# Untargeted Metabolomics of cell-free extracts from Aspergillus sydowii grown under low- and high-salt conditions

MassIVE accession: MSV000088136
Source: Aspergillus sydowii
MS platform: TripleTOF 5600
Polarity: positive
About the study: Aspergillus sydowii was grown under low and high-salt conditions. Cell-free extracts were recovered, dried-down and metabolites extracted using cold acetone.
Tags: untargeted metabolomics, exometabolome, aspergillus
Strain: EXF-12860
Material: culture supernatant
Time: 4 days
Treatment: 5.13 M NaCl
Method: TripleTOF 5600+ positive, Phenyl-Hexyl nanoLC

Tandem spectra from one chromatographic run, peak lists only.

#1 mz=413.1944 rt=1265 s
mz,intensity
119.0845,100
279.1224,53
133.0637,51
135.0799,14
151.0718,7
325.1867,5
261.1001,5
355.0743,5
307.1750,4
367.1479,4
129.0532,4
395.1756,4
372.1122,4
215.0958,4

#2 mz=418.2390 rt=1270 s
mz,intensity
141.0910,100
113.0584,38
213.1137,8
185.0822,8
304.2241,6
401.2035,6
120.0822,5
135.0826,5
292.2038,4
305.2200,3
55.0208,3
199.1266,3
127.1167,3
257.1646,2

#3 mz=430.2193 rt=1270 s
mz,intensity
119.0836,100
413.1704,45
279.1214,32
216.1210,16
126.0547,12
135.0764,6
341.0194,5
311.2974,5

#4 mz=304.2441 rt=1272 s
mz,intensity
213.1485,100
235.1024,39
259.2126,26
185.1157,25
199.1707,23
111.1188,17
286.2130,14
259.1794,12
259.1918,10
232.1357,9
227.1543,9
113.0603,7

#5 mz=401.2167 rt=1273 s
mz,intensity
141.0898,100
113.0608,59
355.0642,23
309.1621,8
257.1651,7
257.2421,7
367.0791,6
241.1080,5
343.1447,5
69.0693,4
55.0196,4
121.0910,3
119.0811,3
355.0333,3

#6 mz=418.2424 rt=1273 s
mz,intensity
141.0898,100
113.0585,50
185.0808,24
199.1337,10
69.0723,8
328.1035,6
257.1606,5
401.1978,4
248.0559,3
119.0903,2

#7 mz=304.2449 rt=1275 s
mz,intensity
213.1448,100
256.2540,38
199.1673,26
113.0649,24
111.1199,23
269.1833,19
259.1839,18
185.1253,18
268.2103,16
251.1834,15
235.1127,15
232.1335,15
258.8933,12
209.1283,11

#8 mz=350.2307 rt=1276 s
mz,intensity
292.2307,100
315.1835,52
213.1279,43
305.1974,26
262.0241,24
262.0926,24
201.9141,21

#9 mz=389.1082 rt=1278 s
mz,intensity
223.0627,100
281.0512,92
207.0311,42
149.0441,30
297.0813,17
355.0736,13
267.0041,4
266.9892,4
265.0244,4
225.0357,3
225.0547,3
133.0155,3
353.2473,3
372.1122,2

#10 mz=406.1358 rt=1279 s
mz,intensity
223.0623,100
281.0499,64
388.2478,32
207.0312,27
149.0444,26
186.1134,20
297.0819,18
355.0661,14
371.1049,7
168.1049,6
167.0569,5
388.2916,5
265.0237,5
332.1968,2

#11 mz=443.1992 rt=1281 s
mz,intensity
119.0854,100
105.0689,27
135.0829,6

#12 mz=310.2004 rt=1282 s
mz,intensity
265.1807,100
310.2043,71
220.1430,30
225.1106,20
222.1652,19
209.1122,15
221.1644,14
222.1529,10
248.1758,7
293.2183,7
268.2012,6
268.1895,6
229.1111,5
229.1276,5

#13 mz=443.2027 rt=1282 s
mz,intensity
119.0841,100
443.2005,31
105.0687,7
309.1718,7
105.0771,5
129.0597,5
355.1084,4
385.1093,3
147.1171,2

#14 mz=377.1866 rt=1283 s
mz,intensity
184.1341,100
377.1876,90
316.1753,74
321.0984,27
216.0578,19
256.1538,18
163.0703,16
124.1106,16
359.2518,13
336.1115,13
319.1237,11
292.0934,7
359.1328,5
324.0202,5

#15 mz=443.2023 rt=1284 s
mz,intensity
119.0847,100
117.0742,3
105.0704,3

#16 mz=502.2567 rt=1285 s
mz,intensity
60.0576,100
457.2228,58
119.0848,47
389.1639,35
189.0779,32
411.1218,27
323.1515,24
456.1534,23
119.0952,19
353.0805,16
288.1171,11
133.0635,10
439.1988,9
428.0906,9

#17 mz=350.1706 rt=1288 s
mz,intensity
350.1734,100
136.0517,61
256.1509,10
124.1109,9
218.1315,6
162.0671,4
286.1691,3
123.1247,2

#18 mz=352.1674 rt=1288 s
mz,intensity
352.1682,100
138.0487,51
256.1539,13
124.1123,8
164.0643,3
258.1595,3
123.1178,2
136.0558,2
220.1276,2
137.0549,1

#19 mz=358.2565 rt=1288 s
mz,intensity
358.2569,100
168.1719,17
126.1253,16
200.2004,11
182.1869,10
317.0543,6
340.1896,3
200.1857,3
340.1649,2
115.0378,2
271.1087,1
269.9878,1
320.2621,1
317.1566,1

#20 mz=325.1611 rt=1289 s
mz,intensity
325.1646,100
219.1550,32
307.2078,13
217.1380,11
247.1864,8
245.1596,5
265.2032,5
269.1449,4
237.1723,3
265.1914,3
269.1190,2
261.0862,2
265.2189,2
89.0564,2

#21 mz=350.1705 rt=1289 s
mz,intensity
350.1721,100
136.0519,62
256.1504,12
124.1109,8
218.1290,5
162.0684,3
123.1163,2
286.1714,2

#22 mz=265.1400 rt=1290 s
mz,intensity
217.1402,100
219.1559,84
245.1712,24
247.1869,16
149.0218,4
91.0547,3
237.1666,2

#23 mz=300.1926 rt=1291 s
mz,intensity
284.0508,100
283.1790,42
189.1247,34
282.0451,33
282.0575,22
253.9840,21
186.9914,19
283.0415,18
258.2502,17
165.9012,16
284.0284,15
253.9345,11
283.2211,10
268.0383,9

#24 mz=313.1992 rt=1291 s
mz,intensity
313.1994,100
231.1216,35
207.1736,13
149.0439,11
295.2303,9
149.0189,6
277.2145,6
121.0172,2
249.2307,2
239.1864,2
235.1603,2
91.0519,2
167.0538,2
295.2084,2

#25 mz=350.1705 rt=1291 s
mz,intensity
350.1740,100
136.0515,54
256.1532,12
124.1131,8
123.1171,3
162.0693,2
218.1337,2
138.1256,1
286.1734,1

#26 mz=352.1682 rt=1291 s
mz,intensity
138.0485,100
256.1608,19
124.1112,16
123.1149,8
164.0620,6
138.1324,5
220.1190,4
136.0453,4
220.1346,3
256.1465,3

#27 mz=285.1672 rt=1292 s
mz,intensity
285.1707,100
203.0909,81
121.0142,35
219.0916,18
208.1720,10
267.1693,8
137.0106,5
249.2218,3
236.1696,3
221.1467,3
81.0743,2

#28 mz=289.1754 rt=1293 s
mz,intensity
173.0141,100
271.2022,75
215.0743,45
201.0902,43
171.1397,30
243.2464,24
57.0701,23
113.1336,8

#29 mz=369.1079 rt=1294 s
mz,intensity
281.0462,100
323.0869,88
323.1198,50
105.0690,50
121.0684,23
270.2456,17
185.0938,10
133.1115,8

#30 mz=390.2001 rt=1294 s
mz,intensity
60.0583,100
357.0768,43
349.1324,25
390.1983,25
224.0665,16
302.1435,14
373.1152,8
282.0487,7
268.9916,7
99.0404,3

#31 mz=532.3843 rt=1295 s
mz,intensity
515.3508,100
403.2280,65
277.2158,42
177.1120,19
321.2431,16
359.2058,12
209.1201,11
133.0825,11
165.0924,10
89.0616,9
147.0783,9
233.1819,8
253.1241,7
516.3159,5

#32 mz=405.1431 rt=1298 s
mz,intensity
105.0696,100
141.0901,32
142.0951,12
114.0639,7
121.0771,5
323.0057,5
113.0614,4
121.0616,3
113.0505,3
405.1427,2
93.0669,2

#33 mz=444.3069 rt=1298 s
mz,intensity
399.2489,100
299.1606,63
315.1795,61
199.0721,47
427.3017,37
165.0895,9
133.0848,9
277.2124,8
209.1157,7
101.0956,7
233.1935,4
221.1393,3
321.2588,3
57.0736,2

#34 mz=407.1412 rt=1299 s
mz,intensity
105.0694,100
361.1827,6
361.2639,6
301.0755,6
389.2695,5
366.1567,5
291.1115,4
121.0631,4
106.0748,3
142.1038,3
143.0986,2

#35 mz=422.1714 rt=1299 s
mz,intensity
105.0699,100
405.1341,65
422.1750,25
121.0639,19
285.0876,16
322.1509,15
147.0204,7
203.0524,7
322.1382,7
146.9800,6
165.0272,6
321.1400,4
285.0716,4
69.0360,4

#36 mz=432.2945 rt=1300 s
mz,intensity
432.2948,100
141.0900,20
373.1701,7
345.1543,6
344.1747,6
224.9324,5
216.0579,5
199.1331,5
219.1585,4
119.0832,4
209.8870,4
415.1566,3
113.0558,3
257.1743,1

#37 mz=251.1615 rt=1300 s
mz,intensity
120.0577,100
178.1000,58
163.0768,44
217.1421,34
139.0350,29
149.0292,27
152.0527,12
221.1194,11
219.1610,11
217.1482,11
162.1098,11
161.0932,7
177.0478,5
139.0492,5

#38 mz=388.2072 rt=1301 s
mz,intensity
141.0900,100
355.0658,74
142.0940,47
113.0608,37
355.0876,33
266.9923,22
371.1008,17
300.1541,16
114.0616,15
237.1115,13
267.0136,9
129.0557,6
257.1144,6
55.0228,6

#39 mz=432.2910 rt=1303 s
mz,intensity
141.0906,100
147.0700,48
415.2161,43
415.1666,32
119.0823,32
113.0611,23
432.2897,22
217.1403,16
239.1264,8
216.0616,8
135.0787,6

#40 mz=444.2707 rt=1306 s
mz,intensity
399.2191,100
119.0845,67
265.1386,50
299.1699,26
315.1692,17
427.3073,16
315.1872,15
135.0770,14
131.0682,12
214.1292,5
133.0667,4
133.0858,4
135.0891,3
147.0753,3

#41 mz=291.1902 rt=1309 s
mz,intensity
203.1039,100
161.0958,73
273.2094,22
161.0566,20
231.1514,17
157.0317,17
263.0919,15
196.8641,13
123.0474,11
233.0719,10
177.1484,9
175.1504,9
123.0544,7
254.8821,7

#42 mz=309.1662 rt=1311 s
mz,intensity
161.0943,100
221.1533,45
219.1420,43
203.1061,41
267.1958,22
247.1704,13
221.1174,11
249.1900,8
220.1545,7
218.1411,7
217.1397,5
175.1095,4
265.1431,2
89.0602,2

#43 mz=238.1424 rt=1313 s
mz,intensity
220.1583,100
218.1420,89
238.1440,26
182.0799,4
150.0833,2
91.0540,2
164.0711,2

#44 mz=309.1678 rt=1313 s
mz,intensity
161.0946,100
221.1550,57
203.1048,54
219.1385,50
267.1971,30
249.1847,13
247.1720,13
221.1191,11
218.1408,9
220.1603,7
217.1438,7
165.0917,4
291.2386,4
263.1980,4

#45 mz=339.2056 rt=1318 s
mz,intensity
283.1443,100
339.2058,33
227.0825,20

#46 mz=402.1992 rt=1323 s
mz,intensity
60.0577,100
283.2678,37
402.1995,29
221.0914,20
361.1955,17
295.1015,13
361.1665,8
356.0841,8
325.1024,8
317.1538,8
298.0365,8
281.0534,7
207.0331,6
207.0554,6

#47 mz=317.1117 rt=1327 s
mz,intensity
271.2583,100
299.2006,52
189.1246,45
229.0783,27
276.0270,25
147.1215,18
229.0067,14
229.1523,14
213.0700,13
283.0436,11
271.1096,11
225.0560,10
189.1412,8
259.1361,7

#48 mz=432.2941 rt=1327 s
mz,intensity
113.0602,100
414.3158,34
119.0911,18
263.1029,18
414.0775,11
387.1779,11
241.7251,9

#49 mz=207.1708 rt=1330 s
mz,intensity
207.1708,100
151.1083,18
57.0724,15
189.1702,9
192.1459,7
149.1286,7
163.1526,6
123.1182,4
119.1048,3
148.9495,3
133.0609,3
128.9492,3
160.9483,2
161.1035,2

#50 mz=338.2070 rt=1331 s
mz,intensity
281.0510,100
60.0582,87
321.1832,65
282.1746,39
338.2095,37
239.1628,36
321.3177,30
293.1647,23
243.8708,16
243.8862,16
206.1166,14
206.1328,14
320.1800,12
320.2027,12

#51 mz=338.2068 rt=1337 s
mz,intensity
60.0587,100
219.1747,38
281.0519,32
60.0700,13
239.1567,10
198.1855,9
273.0354,7
243.8785,7

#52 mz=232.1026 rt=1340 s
mz,intensity
190.9829,100
204.9794,42
219.9862,36
217.0498,33
143.9979,28
144.9759,24
134.9586,19
143.9586,17
175.0504,16
57.0715,16
162.9607,14
203.0823,9
172.1078,8
186.9824,8

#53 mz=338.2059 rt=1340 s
mz,intensity
219.1723,100
60.0572,50
149.0207,7
303.3069,7
301.8786,7
281.0492,6
303.2308,3
243.8716,3
202.1083,3
60.0827,2

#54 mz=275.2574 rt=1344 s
mz,intensity
89.0634,100
85.1028,72
257.0368,65
188.0067,60
234.0119,57
217.1610,55
107.0720,52
187.0251,51
57.0746,45
192.9777,43
158.9753,43
229.1386,42
234.0409,38
229.2098,38

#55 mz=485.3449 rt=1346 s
mz,intensity
359.2073,100
393.1865,94
485.3415,92
291.2325,74
247.2060,65
352.1325,52
351.1320,39
133.0880,35
177.1135,32
369.1331,31
165.0948,27
370.1281,26
209.1138,26
121.0646,24

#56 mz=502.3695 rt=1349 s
mz,intensity
485.3491,100
359.2022,65
291.2324,34
165.0906,24
133.0868,19
177.1128,16
247.2044,15
502.3655,13
315.1811,10
89.0605,10
271.1502,10
410.1788,9
335.2696,9
209.1200,7

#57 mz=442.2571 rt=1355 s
mz,intensity
119.0848,100
397.1954,41
263.1259,29
315.1741,10
247.1277,9
217.1150,7
316.1705,7
397.1733,6
335.2329,5
157.0493,2

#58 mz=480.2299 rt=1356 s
mz,intensity
435.1724,100
351.1255,67
352.1354,59
119.0860,54
281.0487,31
369.1347,23
439.1884,22
393.1551,22
393.1891,21
411.2086,18
207.0333,13
435.2041,11
297.0770,10
411.1953,10

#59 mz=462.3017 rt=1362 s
mz,intensity
341.0164,100
113.0607,74
429.0833,65
189.1067,24
257.1704,16
445.1183,16
429.1110,13
141.0897,10
73.0466,6
445.1393,6
333.1359,5
207.0309,4
340.9919,4
127.1166,3

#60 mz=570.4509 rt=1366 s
mz,intensity
371.2274,100
133.0846,40
570.4568,23
177.1090,22
89.0581,17
221.1299,11
327.2049,10
309.1963,4
283.1872,3

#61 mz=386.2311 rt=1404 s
mz,intensity
369.1982,100
119.0835,41
282.0580,16
135.0776,15
365.2302,14
342.2713,14
129.0515,9
147.0671,7
281.1371,6
208.0501,5
309.1544,3

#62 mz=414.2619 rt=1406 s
mz,intensity
119.0843,100
369.2041,98
414.2608,53
369.2237,22
235.1447,8
249.1244,7
235.1206,6
133.0610,4
167.1302,3
231.0982,3
328.1834,2

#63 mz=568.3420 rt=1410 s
mz,intensity
568.3442,100
354.2258,100
270.1681,16
256.1573,14
124.1100,12
281.1725,12
195.1378,7
314.2026,7
138.1274,6
351.1314,6
380.2404,5
327.2107,5
436.2905,4
123.1166,4

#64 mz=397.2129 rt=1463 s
mz,intensity
315.1618,100
310.1717,12
356.1845,8
356.2018,7
311.1620,6
245.0801,5
160.9870,5
175.0038,5
243.0695,5
172.9946,5
311.1813,4
379.1687,4
211.0777,4
361.2982,4

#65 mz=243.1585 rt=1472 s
mz,intensity
199.1352,100
130.9988,74
201.1823,40
71.0869,36
155.1066,19
155.1404,19
57.0721,17
95.0879,15
197.1579,15
225.1578,14
137.1301,14
202.0052,13
179.1845,12
225.1925,12

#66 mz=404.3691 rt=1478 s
mz,intensity
316.2276,100
213.0833,82
105.0727,58
281.0623,47
357.0819,35
312.1774,33
328.8118,17
281.0759,16
71.0854,8

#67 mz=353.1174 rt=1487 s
mz,intensity
172.1147,100
204.0867,38
116.0524,28
148.0244,5
88.0233,2

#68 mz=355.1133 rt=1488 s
mz,intensity
172.1147,100
266.9990,92
174.1114,33
116.0524,28
206.0820,28
204.0852,23
118.0473,11
73.0478,9
281.0515,8
250.9673,8
173.1234,7
268.9722,6
57.0709,6
117.0550,5

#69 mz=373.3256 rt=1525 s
mz,intensity
357.0660,100
268.9955,42
266.9980,11
267.9998,8
73.0478,7
355.0730,5
283.0499,4
355.2595,4
89.0602,4
285.2807,3
282.2977,3
355.2755,2
252.9604,2
61.0310,2

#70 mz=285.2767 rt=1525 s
mz,intensity
285.2734,100
267.1032,9
179.1800,8
243.8849,6
71.0883,3

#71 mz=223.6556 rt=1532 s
mz,intensity
182.9596,100
137.9619,17
138.9700,15
208.0334,10
162.1154,7
207.0266,7
141.9319,6
153.9607,5
171.1182,4
149.0182,3
121.0293,3
141.9425,2

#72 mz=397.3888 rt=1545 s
mz,intensity
60.0579,100
315.1566,64
339.3389,60
338.3455,60
321.3133,44
338.3292,34
309.2128,19
315.1894,15
149.1305,11
361.3024,8
356.1824,8
323.2302,8
303.3279,8
120.0931,6

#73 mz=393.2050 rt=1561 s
mz,intensity
172.1150,100
204.0887,30
116.0535,22
376.2707,8
311.1726,6
376.2484,5
311.1479,5
253.2041,3
375.2836,3
128.1404,3
333.2807,3
156.1296,3

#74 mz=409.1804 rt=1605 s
mz,intensity
172.1144,100
204.0858,25
116.0530,20
327.1903,2

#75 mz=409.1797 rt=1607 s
mz,intensity
172.1140,100
204.0860,24
116.0520,19
57.0720,3

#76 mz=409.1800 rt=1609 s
mz,intensity
172.1146,100
204.0872,26
116.0528,16
57.0724,2

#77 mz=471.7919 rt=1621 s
mz,intensity
408.7949,100
363.7885,98
453.7811,73
379.7801,33
318.8075,31
318.7776,17
319.8083,11
318.7908,7
408.7722,6
453.8263,6
454.2426,4
363.8266,3

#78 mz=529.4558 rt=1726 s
mz,intensity
529.4611,100
487.4455,36
235.1678,36
219.1758,29
487.4805,9
167.0677,8
149.0569,5
161.1025,3
259.1659,3
179.1069,3
163.1113,2
233.1959,2
57.0717,2
233.1815,2

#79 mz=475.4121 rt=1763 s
mz,intensity
149.0583,100
107.0493,51
167.0691,23
163.1090,20
205.1183,7
71.0890,4
57.0713,4
85.1039,3
121.0719,2
205.1291,2
